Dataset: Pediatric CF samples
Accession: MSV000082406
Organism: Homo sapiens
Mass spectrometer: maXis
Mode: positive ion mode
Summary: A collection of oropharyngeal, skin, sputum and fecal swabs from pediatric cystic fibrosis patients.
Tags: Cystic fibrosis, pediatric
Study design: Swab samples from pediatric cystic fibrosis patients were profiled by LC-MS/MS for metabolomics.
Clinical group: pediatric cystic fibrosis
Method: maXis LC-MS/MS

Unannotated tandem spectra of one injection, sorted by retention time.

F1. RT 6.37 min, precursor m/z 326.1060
105.0332 = 74, 106.0366 = 6, 149.0592 = 100, 150.0634 = 9, 181.0301 = 3, 199.0447 = 15, 207.0482 = 4, 225.0597 = 13, 269.0874 = 3, 303.0690 = 9

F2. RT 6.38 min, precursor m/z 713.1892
149.0563 = 7, 215.0216 = 4, 285.0655 = 5, 337.1051 = 7, 389.0882 = 5, 399.0729 = 100, 400.0780 = 23, 402.0523 = 4, 411.0551 = 5, 417.0844 = 64, 418.0858 = 16, 420.0647 = 4

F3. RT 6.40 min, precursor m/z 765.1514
337.1039 = 5, 389.0903 = 4, 451.0351 = 35, 452.0398 = 7, 469.0454 = 100, 470.0490 = 18, 471.0498 = 6

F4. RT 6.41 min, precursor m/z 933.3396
619.2223 = 100, 620.2241 = 26, 621.2380 = 5, 637.2368 = 19, 638.2358 = 8

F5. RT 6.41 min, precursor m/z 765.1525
337.1057 = 5, 389.0872 = 4, 451.0345 = 32, 452.0383 = 6, 469.0462 = 100, 470.0467 = 20, 471.0471 = 8

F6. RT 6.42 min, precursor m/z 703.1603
149.0589 = 7, 389.0437 = 33, 390.0460 = 5, 391.0457 = 7, 407.0553 = 100, 408.0592 = 21, 409.0502 = 26, 410.0546 = 4, 425.0661 = 4

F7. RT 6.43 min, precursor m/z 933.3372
337.1038 = 7, 338.1068 = 3, 619.2252 = 100, 619.3115 = 3, 620.2237 = 42, 621.2284 = 9, 622.2419 = 6, 637.2324 = 17, 638.2363 = 9, 669.3265 = 3

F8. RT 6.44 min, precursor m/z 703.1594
149.0581 = 5, 267.0540 = 3, 285.0622 = 8, 389.0440 = 29, 390.0521 = 4, 391.0449 = 9, 407.0549 = 100, 408.0600 = 22, 409.0535 = 34, 425.0622 = 3

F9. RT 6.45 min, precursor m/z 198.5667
77.0410 = 16, 101.0256 = 17, 105.0337 = 100, 106.0358 = 13, 119.0347 = 38, 122.0341 = 27, 163.0242 = 33, 164.0298 = 11, 179.0005 = 12, 181.0320 = 46, 182.0366 = 14, 183.0318 = 12, 187.0276 = 12

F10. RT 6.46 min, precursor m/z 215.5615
95.0486 = 7, 105.0331 = 98, 147.9840 = 13, 149.9850 = 6, 160.9604 = 6, 160.9911 = 69, 163.0213 = 8, 179.0015 = 64, 184.0024 = 14, 192.0742 = 5, 197.0104 = 100, 199.0026 = 6, 200.0153 = 6, 202.0131 = 32

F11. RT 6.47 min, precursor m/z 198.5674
77.0406 = 18, 96.0192 = 9, 101.0250 = 7, 102.0268 = 6, 105.0326 = 100, 106.0260 = 9, 137.0419 = 7, 145.0304 = 7, 146.0171 = 7, 163.0267 = 13, 173.0176 = 10, 181.0350 = 50, 182.0393 = 11, 183.0292 = 7

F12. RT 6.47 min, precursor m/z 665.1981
149.0587 = 4, 337.1025 = 100, 338.1066 = 19, 339.1078 = 5, 351.0821 = 4, 353.0781 = 26, 354.0793 = 4

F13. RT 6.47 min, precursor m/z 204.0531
105.0325 = 100, 105.0539 = 8, 132.9791 = 8, 144.9930 = 6, 152.0236 = 6, 160.9903 = 82, 162.0060 = 10, 179.0016 = 41, 183.0383 = 10, 184.0040 = 26, 187.9948 = 8, 194.9699 = 8, 197.0114 = 84, 202.0128 = 38

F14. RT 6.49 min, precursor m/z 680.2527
337.1028 = 48, 338.1083 = 9, 365.1343 = 100, 366.1382 = 23, 367.1415 = 4

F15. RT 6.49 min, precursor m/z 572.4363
117.0902 = 4, 133.0841 = 4, 149.0596 = 13, 171.1130 = 4, 177.1081 = 4, 179.0018 = 4, 227.1273 = 4, 261.1080 = 60, 262.1114 = 4, 313.2743 = 8, 334.0938 = 6, 337.1033 = 100, 338.1027 = 4, 525.2180 = 5

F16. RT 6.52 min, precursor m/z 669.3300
337.1032 = 8, 338.1045 = 7, 353.0770 = 17, 354.0766 = 10, 355.0783 = 4, 355.2147 = 22, 356.2174 = 3, 357.1856 = 4, 371.2073 = 7, 373.2251 = 100, 374.2310 = 14, 391.2361 = 49, 392.2414 = 9, 669.3307 = 24

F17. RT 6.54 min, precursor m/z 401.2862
91.0563 = 2, 105.0357 = 3, 147.0437 = 3, 149.0581 = 11, 160.9914 = 4, 178.9986 = 4, 197.0121 = 5, 198.0187 = 3, 215.0237 = 9, 217.1172 = 2, 217.1372 = 2, 219.1281 = 2, 359.2412 = 2, 401.2855 = 100

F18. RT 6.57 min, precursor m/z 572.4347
145.1024 = 4, 149.0619 = 5, 188.0453 = 3, 228.1297 = 3, 261.1086 = 28, 271.1108 = 6, 337.1036 = 100, 338.1079 = 14, 365.1017 = 3, 365.1393 = 4, 570.1899 = 3

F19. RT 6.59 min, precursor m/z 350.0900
97.1015 = 7, 105.0336 = 40, 121.0277 = 42, 122.0295 = 6, 149.0595 = 73, 150.0622 = 25, 165.0535 = 95, 166.0578 = 8, 166.0930 = 6, 195.1211 = 10, 215.0215 = 14, 233.0785 = 100, 335.2767 = 8, 348.2337 = 8

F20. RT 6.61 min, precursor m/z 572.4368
141.1637 = 4, 177.1133 = 6, 229.2223 = 4, 259.0906 = 4, 261.1092 = 33, 337.1035 = 100, 338.1076 = 13, 339.1024 = 7, 339.2528 = 5, 365.1320 = 13, 385.2258 = 6, 415.2589 = 5, 555.4043 = 10, 572.4348 = 11

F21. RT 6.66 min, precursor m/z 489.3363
127.0376 = 5, 169.0173 = 6, 189.1075 = 7, 230.1266 = 11, 241.0758 = 7, 245.1520 = 6, 253.1501 = 6, 258.0551 = 6, 261.1085 = 59, 262.1115 = 6, 281.2266 = 7, 316.2366 = 7, 461.2620 = 6, 489.3363 = 100

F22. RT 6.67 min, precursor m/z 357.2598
81.0695 = 7, 92.0589 = 8, 105.0322 = 100, 106.0659 = 10, 149.0578 = 9, 159.0132 = 8, 163.0762 = 19, 177.1466 = 8, 193.1568 = 9, 231.0560 = 8, 235.1567 = 8, 261.0769 = 8, 355.2862 = 10, 357.2600 = 89

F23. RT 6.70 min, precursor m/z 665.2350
337.1024 = 58, 338.1070 = 10, 351.1181 = 100, 352.1228 = 20

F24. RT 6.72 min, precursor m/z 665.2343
337.1030 = 69, 338.1073 = 13, 351.1184 = 100, 352.1215 = 18, 353.1227 = 4

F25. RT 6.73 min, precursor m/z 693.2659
337.1039 = 6, 338.1059 = 4, 351.1193 = 66, 352.1227 = 11, 365.1347 = 100, 366.1362 = 22, 367.1428 = 4, 690.7891 = 3

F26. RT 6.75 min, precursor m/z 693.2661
89.0587 = 7, 121.0639 = 6, 124.0799 = 7, 144.0846 = 7, 177.1137 = 16, 247.2035 = 9, 249.2161 = 6, 291.2366 = 6, 351.1177 = 58, 352.1260 = 16, 365.1343 = 100, 366.1412 = 25, 381.1848 = 5, 451.2323 = 8

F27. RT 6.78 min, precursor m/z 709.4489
89.0596 = 25, 117.0916 = 16, 133.0865 = 68, 165.0876 = 20, 177.1119 = 56, 210.1162 = 20, 221.1410 = 23, 243.1226 = 19, 245.0776 = 15, 247.2025 = 16, 291.2314 = 20, 337.1016 = 52, 365.1371 = 100, 366.1388 = 48

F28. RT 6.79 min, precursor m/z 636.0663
89.0580 = 23, 133.0854 = 95, 177.1112 = 49, 199.1226 = 19, 221.1348 = 19, 239.1493 = 17, 247.2027 = 35, 283.1743 = 22, 291.2302 = 37, 319.2222 = 100, 320.2233 = 18, 337.1053 = 51, 407.2064 = 16, 451.2288 = 30

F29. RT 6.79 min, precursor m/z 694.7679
131.0722 = 22, 133.0845 = 89, 177.1105 = 70, 221.1371 = 33, 232.1306 = 32, 247.1997 = 22, 289.1831 = 27, 291.2344 = 23, 292.2372 = 22, 333.2125 = 25, 351.1196 = 59, 365.1330 = 100, 451.2282 = 26, 495.2571 = 23

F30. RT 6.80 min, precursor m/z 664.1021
121.0668 = 12, 133.0851 = 71, 175.0962 = 11, 177.1112 = 47, 210.1156 = 11, 221.1381 = 15, 247.2044 = 30, 283.1765 = 21, 291.2283 = 33, 337.1038 = 88, 338.1064 = 16, 351.1183 = 100, 352.1261 = 12, 495.2573 = 12

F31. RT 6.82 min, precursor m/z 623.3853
121.0641 = 5, 133.0850 = 23, 166.0888 = 5, 177.1120 = 19, 188.1005 = 6, 210.1161 = 4, 221.1351 = 6, 247.2025 = 9, 291.2288 = 11, 337.1029 = 100, 338.1053 = 19, 407.2023 = 6, 451.2311 = 9, 495.2544 = 5

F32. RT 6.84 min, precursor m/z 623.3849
89.0598 = 4, 133.0851 = 15, 166.0874 = 4, 177.1113 = 10, 188.1018 = 3, 221.1367 = 6, 247.2041 = 5, 283.1755 = 3, 291.2305 = 9, 337.1028 = 100, 338.1068 = 20, 407.2031 = 5, 451.2310 = 5, 495.2542 = 4

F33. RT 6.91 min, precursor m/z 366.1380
77.0398 = 20, 83.0583 = 22, 105.0332 = 84, 105.0758 = 16, 106.0356 = 17, 109.0908 = 15, 163.0756 = 15, 193.0764 = 15, 197.0167 = 17, 215.0234 = 55, 235.2023 = 14, 296.1338 = 14, 331.2302 = 16, 366.1369 = 100

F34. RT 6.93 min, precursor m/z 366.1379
105.0018 = 26, 105.0321 = 98, 117.0671 = 25, 133.0919 = 35, 161.0086 = 22, 163.0213 = 26, 179.0568 = 19, 193.0147 = 26, 216.0195 = 20, 221.1044 = 24, 298.1664 = 25, 349.1869 = 20, 351.2368 = 28, 366.1363 = 100

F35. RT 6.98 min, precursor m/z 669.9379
89.0579 = 20, 121.0640 = 16, 131.0688 = 15, 133.0852 = 100, 165.0903 = 28, 175.0962 = 22, 177.1109 = 76, 221.1377 = 34, 247.2045 = 39, 265.1621 = 14, 273.2191 = 18, 291.2293 = 82, 292.2341 = 26, 451.2231 = 14

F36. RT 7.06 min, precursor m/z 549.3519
89.0586 = 12, 121.0638 = 23, 133.0852 = 34, 149.0592 = 100, 163.0744 = 44, 165.0902 = 14, 177.1109 = 40, 193.0851 = 26, 221.1382 = 13, 247.2048 = 43, 291.2317 = 46, 351.1400 = 16, 407.2025 = 18, 451.2263 = 11

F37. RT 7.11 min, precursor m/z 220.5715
105.0333 = 73, 106.0361 = 10, 160.9901 = 28, 161.9925 = 4, 165.9926 = 5, 178.9996 = 38, 181.0302 = 5, 184.0033 = 11, 197.0106 = 52, 198.0198 = 5, 202.0125 = 7, 211.0263 = 5, 215.0219 = 100, 216.0257 = 6

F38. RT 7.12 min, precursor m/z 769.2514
163.0744 = 5, 365.1327 = 6, 399.1123 = 10, 427.1041 = 100, 428.1074 = 19, 445.1160 = 35, 446.1219 = 9

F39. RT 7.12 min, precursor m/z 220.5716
105.0331 = 47, 147.9823 = 8, 160.9900 = 16, 161.9960 = 5, 165.0205 = 3, 179.0006 = 31, 183.9997 = 4, 197.0110 = 56, 198.0111 = 7, 199.0441 = 8, 202.0135 = 12, 215.0221 = 100, 216.0276 = 7, 217.0254 = 5

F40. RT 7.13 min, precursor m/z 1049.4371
707.2896 = 100, 708.2945 = 41, 709.2894 = 11, 725.2968 = 20, 726.3040 = 5

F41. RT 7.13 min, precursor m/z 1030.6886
133.0872 = 36, 163.0763 = 10, 175.0940 = 12, 177.1128 = 12, 265.1606 = 12, 291.2292 = 16, 343.2175 = 17, 365.1398 = 29, 366.1407 = 12, 691.3103 = 100, 692.3198 = 22, 693.3120 = 16, 709.3278 = 15, 1030.6910 = 46

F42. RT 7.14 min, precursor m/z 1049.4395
707.2910 = 100, 708.2945 = 40, 709.2939 = 10, 710.2946 = 4, 725.3014 = 13, 726.3038 = 4

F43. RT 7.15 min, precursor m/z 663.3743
105.0339 = 8, 163.0750 = 17, 339.2382 = 12, 365.1342 = 100, 366.1384 = 43, 367.1439 = 9, 383.1300 = 25, 384.1346 = 9, 523.3240 = 8, 645.3610 = 35, 646.3612 = 17, 661.3900 = 8, 661.4442 = 13, 663.3726 = 52

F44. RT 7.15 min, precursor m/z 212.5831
77.0400 = 26, 95.0880 = 11, 105.0322 = 76, 119.0347 = 18, 137.0454 = 18, 139.0409 = 10, 163.0235 = 19, 165.0079 = 18, 181.0335 = 75, 183.0288 = 13, 197.0127 = 10, 199.0452 = 100, 200.0444 = 13, 201.0416 = 37

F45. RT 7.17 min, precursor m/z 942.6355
133.0849 = 36, 163.0728 = 12, 165.0924 = 9, 177.1136 = 16, 221.1380 = 9, 273.2222 = 9, 291.2305 = 37, 317.2425 = 9, 335.2587 = 15, 365.1362 = 39, 599.0091 = 11, 925.6279 = 11, 926.6163 = 12, 942.6339 = 100

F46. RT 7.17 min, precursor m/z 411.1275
93.0720 = 15, 105.0038 = 10, 105.0328 = 100, 163.0728 = 37, 195.0687 = 8, 197.0912 = 8, 215.0229 = 11, 218.1113 = 14, 225.1641 = 9, 231.2151 = 11, 239.0786 = 11, 251.1807 = 8, 279.1021 = 11, 308.1060 = 10

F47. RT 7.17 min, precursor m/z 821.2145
133.0880 = 6, 163.0756 = 9, 177.1166 = 4, 365.1345 = 18, 366.1421 = 6, 375.0449 = 6, 479.0660 = 44, 480.0615 = 11, 481.2501 = 3, 497.0774 = 100, 498.0813 = 20, 499.0790 = 6, 817.5106 = 5, 818.5176 = 3

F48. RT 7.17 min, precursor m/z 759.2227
163.0736 = 7, 184.0751 = 10, 365.1387 = 10, 399.1102 = 36, 413.1328 = 8, 417.0771 = 31, 418.0782 = 7, 419.0772 = 10, 435.0882 = 100, 436.0905 = 24, 437.0870 = 35, 481.1018 = 8, 756.4535 = 6, 756.9525 = 6

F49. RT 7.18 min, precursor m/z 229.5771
105.0335 = 54, 160.9881 = 17, 163.0772 = 3, 179.0023 = 26, 184.0017 = 6, 197.0118 = 31, 202.0099 = 6, 215.0211 = 100, 216.0251 = 3

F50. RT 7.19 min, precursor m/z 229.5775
105.0337 = 54, 106.0356 = 4, 160.9901 = 26, 178.9999 = 21, 180.0046 = 4, 184.0047 = 9, 197.0104 = 51, 202.0150 = 11, 215.0219 = 100, 216.0266 = 4

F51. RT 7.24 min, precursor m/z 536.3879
89.0625 = 36, 105.0374 = 17, 133.0851 = 100, 163.0740 = 23, 177.1115 = 78, 221.1354 = 17, 283.1845 = 20, 301.1111 = 26, 362.1246 = 43, 363.1268 = 23, 365.1255 = 20, 503.1376 = 53, 504.1443 = 25, 521.1414 = 21

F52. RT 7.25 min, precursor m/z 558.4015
89.0603 = 34, 133.0865 = 100, 163.0739 = 31, 177.1123 = 67, 221.1378 = 35, 261.1083 = 31, 307.2611 = 33, 405.3744 = 31, 419.3911 = 49, 433.4060 = 31, 449.3606 = 47, 463.3831 = 39, 539.4117 = 32, 543.4811 = 53

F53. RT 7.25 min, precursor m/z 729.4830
133.0886 = 4, 177.1125 = 6, 261.2187 = 3, 365.1335 = 8, 383.1129 = 4, 384.1110 = 4, 435.0849 = 3, 726.3414 = 5, 727.3986 = 4, 727.4595 = 100

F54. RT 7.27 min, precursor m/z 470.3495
89.0622 = 17, 95.0866 = 17, 115.1105 = 11, 133.0851 = 100, 134.0982 = 11, 144.0767 = 20, 149.0622 = 12, 177.1128 = 32, 183.0982 = 13, 251.0506 = 11, 265.1665 = 15, 271.1280 = 15, 283.1736 = 39, 383.1322 = 12

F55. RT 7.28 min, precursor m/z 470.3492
123.1136 = 10, 131.0689 = 9, 133.0295 = 8, 133.0851 = 100, 164.0771 = 12, 177.1108 = 34, 283.1706 = 10, 289.1657 = 16, 306.1404 = 9, 355.2037 = 8, 365.1337 = 15, 369.1868 = 8, 385.2530 = 8, 399.2550 = 10

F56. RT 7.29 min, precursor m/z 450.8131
133.0860 = 100, 149.0557 = 29, 163.0785 = 39, 177.1142 = 35, 241.2104 = 56, 283.0967 = 45, 333.1918 = 30, 337.2093 = 58, 341.1891 = 29, 365.1335 = 34, 375.2021 = 30, 419.2260 = 48, 431.8315 = 27, 437.2195 = 28

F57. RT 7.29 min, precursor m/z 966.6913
89.0622 = 14, 117.0895 = 15, 131.0680 = 11, 133.0863 = 23, 159.1039 = 8, 161.1156 = 12, 177.1129 = 25, 365.1317 = 10, 371.1595 = 10, 669.3276 = 8, 949.6528 = 15, 950.6801 = 12, 964.7017 = 10, 966.6920 = 100

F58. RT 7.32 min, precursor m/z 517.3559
89.0584 = 26, 113.1328 = 21, 133.0843 = 100, 134.0869 = 23, 144.0746 = 26, 166.0879 = 21, 175.0940 = 25, 177.1106 = 47, 221.1381 = 39, 265.1619 = 20, 283.1749 = 33, 284.1751 = 22, 289.1584 = 28, 515.3660 = 56

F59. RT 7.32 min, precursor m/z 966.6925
89.0603 = 18, 117.0923 = 17, 131.0748 = 9, 133.0869 = 28, 177.1099 = 19, 219.1245 = 7, 221.1389 = 14, 315.2863 = 13, 353.2171 = 9, 365.1342 = 8, 371.2263 = 9, 949.6613 = 7, 950.6586 = 9, 966.6938 = 100

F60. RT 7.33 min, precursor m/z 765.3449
365.1345 = 100, 366.1371 = 22, 367.1379 = 3, 423.1974 = 36, 424.1989 = 9

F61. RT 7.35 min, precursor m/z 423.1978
109.1018 = 8, 135.1174 = 8, 151.0012 = 8, 167.0234 = 7, 180.9893 = 28, 191.8151 = 8, 197.9895 = 8, 217.0912 = 8, 273.1700 = 9, 275.1486 = 21, 311.1773 = 7, 339.1439 = 7, 367.1348 = 34, 423.1948 = 100

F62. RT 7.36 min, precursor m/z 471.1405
89.0585 = 17, 105.0339 = 22, 133.0846 = 17, 149.0589 = 58, 150.0634 = 9, 177.1140 = 9, 195.0773 = 6, 205.0438 = 6, 223.0618 = 9, 251.0528 = 16, 252.0557 = 8, 375.1955 = 8, 433.1974 = 7, 471.1394 = 100

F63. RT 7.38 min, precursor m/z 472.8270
89.0602 = 9, 133.0854 = 39, 149.0608 = 11, 177.1110 = 37, 178.1132 = 9, 221.1363 = 8, 239.1476 = 12, 275.1497 = 8, 293.1646 = 10, 373.2127 = 6, 398.2436 = 7, 433.1927 = 13, 451.2056 = 9, 471.1411 = 100

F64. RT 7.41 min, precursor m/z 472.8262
89.0596 = 43, 133.0865 = 100, 134.0913 = 13, 144.0746 = 21, 177.1112 = 88, 221.1359 = 13, 283.1742 = 12, 289.1601 = 15, 331.1703 = 11, 333.1798 = 12, 377.2109 = 13, 419.2209 = 14, 437.2328 = 13, 471.1379 = 25

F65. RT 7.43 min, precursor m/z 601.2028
133.0847 = 2, 149.0658 = 1, 163.0744 = 1, 233.0757 = 12, 261.1064 = 2, 319.2181 = 2, 365.1349 = 9, 366.1464 = 1, 381.0940 = 10, 382.0931 = 2, 417.2116 = 1, 421.1210 = 2, 479.1644 = 3, 601.2011 = 100

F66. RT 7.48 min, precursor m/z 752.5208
133.0874 = 2, 337.0983 = 2, 752.5195 = 100

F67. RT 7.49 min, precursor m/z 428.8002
89.0549 = 16, 133.0865 = 100, 177.1149 = 81, 183.0797 = 19, 203.1024 = 16, 289.1626 = 20, 324.3258 = 17, 333.1811 = 35, 371.2011 = 28, 375.2016 = 15, 377.2180 = 23, 393.2094 = 15, 406.2556 = 28, 427.2911 = 14

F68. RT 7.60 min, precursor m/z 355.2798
97.0984 = 5, 121.0993 = 5, 147.0490 = 10, 159.0511 = 6, 163.0228 = 6, 189.1704 = 5, 191.0747 = 10, 205.0600 = 6, 217.0929 = 5, 241.0749 = 6, 305.1411 = 5, 321.2030 = 7, 347.2744 = 6, 355.2806 = 100

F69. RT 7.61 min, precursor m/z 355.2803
143.0609 = 5, 146.9943 = 5, 167.0599 = 5, 169.0467 = 6, 176.1534 = 5, 193.0766 = 5, 203.0682 = 5, 205.1000 = 6, 217.0912 = 11, 283.2113 = 5, 314.1988 = 6, 351.2813 = 5, 353.2727 = 5, 355.2768 = 100

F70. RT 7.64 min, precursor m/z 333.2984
91.0528 = 13, 105.0320 = 82, 106.0370 = 5, 118.0636 = 4, 149.0582 = 100, 150.0594 = 12, 152.1325 = 4, 167.0525 = 3, 183.0933 = 3, 205.0308 = 3, 240.2692 = 10, 254.0961 = 3, 321.2207 = 4

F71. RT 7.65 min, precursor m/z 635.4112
184.0738 = 3, 193.1232 = 1, 276.1270 = 1, 300.1235 = 1, 320.2357 = 1, 337.1030 = 11, 338.1061 = 3, 417.0704 = 1, 575.4192 = 1, 591.3796 = 3, 631.4061 = 1, 632.4244 = 4, 633.4197 = 16, 635.4109 = 100

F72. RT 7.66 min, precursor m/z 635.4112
156.0180 = 1, 184.0703 = 3, 319.2274 = 2, 337.1052 = 12, 338.1080 = 2, 355.2894 = 2, 365.1371 = 2, 591.3723 = 3, 592.3896 = 2, 617.3981 = 1, 632.4359 = 5, 633.3618 = 2, 633.4130 = 23, 635.4102 = 100

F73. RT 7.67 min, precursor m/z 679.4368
337.1025 = 55, 338.1057 = 13, 365.1344 = 100, 366.1371 = 22, 635.4015 = 3, 677.4556 = 20, 679.4391 = 59

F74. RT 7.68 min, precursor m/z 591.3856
125.0588 = 2, 277.0928 = 3, 279.1187 = 2, 279.1581 = 3, 288.1925 = 2, 337.1006 = 7, 354.3269 = 2, 357.0502 = 2, 411.3655 = 2, 547.3422 = 4, 588.4205 = 3, 589.3906 = 28, 589.4961 = 2, 591.3842 = 100

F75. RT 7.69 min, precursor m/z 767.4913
162.0856 = 3, 184.0756 = 5, 279.1702 = 3, 299.0833 = 3, 299.2631 = 3, 355.2758 = 4, 487.7908 = 3, 545.8805 = 2, 653.3557 = 2, 707.5168 = 3, 723.4642 = 8, 738.4217 = 3, 765.5260 = 15, 767.4879 = 100

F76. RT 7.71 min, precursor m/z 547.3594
133.0838 = 5, 227.1252 = 6, 233.0788 = 8, 251.0883 = 5, 261.1081 = 5, 337.1008 = 41, 338.1057 = 8, 413.2901 = 5, 415.2948 = 5, 529.3542 = 8, 530.3723 = 5, 545.3658 = 67, 545.4803 = 6, 547.3588 = 100

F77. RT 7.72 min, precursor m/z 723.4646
126.0317 = 2, 184.0733 = 2, 219.1340 = 2, 337.1000 = 2, 355.2785 = 4, 365.1364 = 2, 369.1950 = 2, 411.2367 = 2, 437.2580 = 2, 544.4108 = 2, 663.4649 = 2, 721.4654 = 12, 721.5018 = 9, 723.4642 = 100

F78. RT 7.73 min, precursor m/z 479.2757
89.0603 = 25, 109.0061 = 8, 133.0852 = 63, 136.9983 = 56, 147.0200 = 11, 177.1108 = 41, 191.0109 = 21, 195.1217 = 8, 200.9940 = 15, 219.0056 = 100, 220.0108 = 9, 239.1465 = 8, 283.1744 = 36, 465.3762 = 9

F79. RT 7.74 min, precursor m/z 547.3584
133.0852 = 5, 146.0350 = 4, 219.1322 = 4, 233.0716 = 4, 318.7143 = 4, 337.1051 = 13, 363.1625 = 4, 461.2941 = 4, 487.3611 = 7, 503.3208 = 7, 504.3409 = 5, 529.3733 = 5, 545.3627 = 91, 547.3597 = 100

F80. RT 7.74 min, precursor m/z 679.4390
184.0725 = 4, 325.1921 = 2, 337.1030 = 20, 338.1061 = 2, 365.1332 = 47, 366.1358 = 12, 367.1393 = 3, 635.4000 = 2, 677.4733 = 19, 679.4366 = 100

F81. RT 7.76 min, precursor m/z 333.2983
77.0287 = 4, 105.0337 = 73, 120.0209 = 4, 130.0407 = 7, 147.0457 = 5, 149.0592 = 100, 150.0643 = 17, 165.0390 = 4, 171.0008 = 5, 173.0159 = 3, 240.2620 = 4, 259.1607 = 4, 264.0191 = 4, 279.0221 = 4

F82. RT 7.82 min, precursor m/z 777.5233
355.2807 = 82, 356.2857 = 17, 389.1685 = 4, 445.2303 = 100, 446.2357 = 20, 447.2362 = 3

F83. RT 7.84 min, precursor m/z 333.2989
105.0049 = 3, 105.0316 = 46, 106.0367 = 10, 115.0547 = 4, 149.0594 = 100, 150.0646 = 10, 151.0609 = 4, 189.0154 = 4, 209.1226 = 3, 313.1968 = 3

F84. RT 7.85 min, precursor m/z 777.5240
355.2811 = 85, 356.2830 = 17, 389.1718 = 5, 445.2307 = 100, 446.2351 = 20, 447.2362 = 4

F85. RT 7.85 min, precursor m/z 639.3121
325.1967 = 100, 326.2007 = 15, 337.1039 = 81, 338.1048 = 12, 636.4270 = 4

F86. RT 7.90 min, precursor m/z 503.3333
235.0910 = 4, 267.1534 = 3, 345.2263 = 3, 353.2137 = 4, 369.3171 = 4, 443.3276 = 15, 444.3398 = 4, 459.2916 = 8, 485.3384 = 10, 500.3925 = 6, 501.2516 = 5, 501.3398 = 62, 501.3747 = 100, 503.3324 = 71

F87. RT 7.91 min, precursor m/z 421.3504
106.9889 = 7, 134.9838 = 29, 152.9939 = 100, 162.9788 = 44, 180.9889 = 94, 198.9995 = 13

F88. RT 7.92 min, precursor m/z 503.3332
141.0199 = 4, 157.0110 = 5, 235.0915 = 5, 261.1083 = 5, 309.1632 = 8, 315.1152 = 4, 340.2128 = 4, 415.2858 = 5, 433.2796 = 4, 485.3160 = 5, 486.3322 = 4, 501.2654 = 5, 501.3710 = 100, 503.3376 = 51

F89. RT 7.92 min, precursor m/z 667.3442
325.1967 = 57, 326.2047 = 7, 355.2786 = 31, 356.2851 = 6, 365.1330 = 100, 366.1362 = 16, 367.1520 = 3, 663.4630 = 12, 664.4698 = 30, 665.4642 = 8

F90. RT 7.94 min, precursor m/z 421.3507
89.0577 = 3, 106.9914 = 3, 119.0849 = 5, 134.9820 = 21, 138.9342 = 3, 152.9933 = 73, 153.0719 = 4, 162.9781 = 56, 171.0066 = 6, 180.9895 = 100, 181.0803 = 3, 198.9986 = 17, 254.8889 = 3, 357.2511 = 4

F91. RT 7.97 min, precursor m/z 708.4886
184.0733 = 40, 185.0743 = 13, 190.1057 = 6, 337.1064 = 7, 355.2848 = 9, 365.1331 = 100, 366.1388 = 27, 452.2700 = 6, 510.4179 = 9, 511.4169 = 10, 528.4276 = 57, 529.4362 = 10, 546.4357 = 7, 708.4883 = 18
